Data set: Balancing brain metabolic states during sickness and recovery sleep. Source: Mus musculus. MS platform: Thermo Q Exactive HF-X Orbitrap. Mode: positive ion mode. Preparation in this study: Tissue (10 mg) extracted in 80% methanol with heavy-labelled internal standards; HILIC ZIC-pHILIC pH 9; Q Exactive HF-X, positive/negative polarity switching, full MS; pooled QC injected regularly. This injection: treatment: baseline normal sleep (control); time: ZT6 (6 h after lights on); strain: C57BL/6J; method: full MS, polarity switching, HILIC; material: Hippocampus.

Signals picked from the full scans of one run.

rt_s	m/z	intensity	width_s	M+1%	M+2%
990	718.676	3.9e5	7	-	-
990	506.755	3.7e5	9	-	-
990	794.588	2.8e5	7	-	-
991	466.801	2.0e6	9	-	-
991	680.721	6.2e5	7	-	-
991	526.739	5.4e5	8	-	-
992	428.846	3.4e6	10	-	-
992	274.864	1.4e6	9	-	-
992	488.783	9.2e5	8	-	-
992	642.765	8.8e5	8	-	-
992	468.799	4.4e5	9	-	-
992	664.747	4.1e5	9	-	-
992	176.966	3.8e5	18	-	-
992	702.703	3.2e5	7	-	-
993	450.827	1.2e6	10	-	-
993	430.844	4.2e5	11	-	-
993	818.728	3.6e5	8	-	-
993	277.094	3.5e5	30	-	-
993	802.755	2.9e5	10	-	-
993	472.809	2.7e5	9	-	-
994	236.908	2.6e6	15	-	-
994	136.062	2.5e6	44	-	-
994	124.097	2.4e6	6	-	-
994	604.809	1.1e6	10	-	-
994	216.925	8.7e5	36	-	-
994	626.791	8.6e5	10	-	-
994	176.966	4.8e5	12	-	-
994	434.854	4.2e5	17	-	-
994	258.890	3.3e5	15	-	-
997	412.872	1.9e6	23	-	-
997	780.772	4.3e5	15	-	-
998	118.086	6.0e6	20	-	-
998	390.890	2.9e6	28	-	-
998	588.835	1.2e6	25	-	-
998	742.817	8.3e5	45	-	-
998	212.088	3.7e5	16	-	-
998	610.817	3.4e5	18	-	-
998	147.076	2.9e5	164	-	-
999	136.021	1.7e6	191	-	-
999	566.853	1.2e6	37	-	-
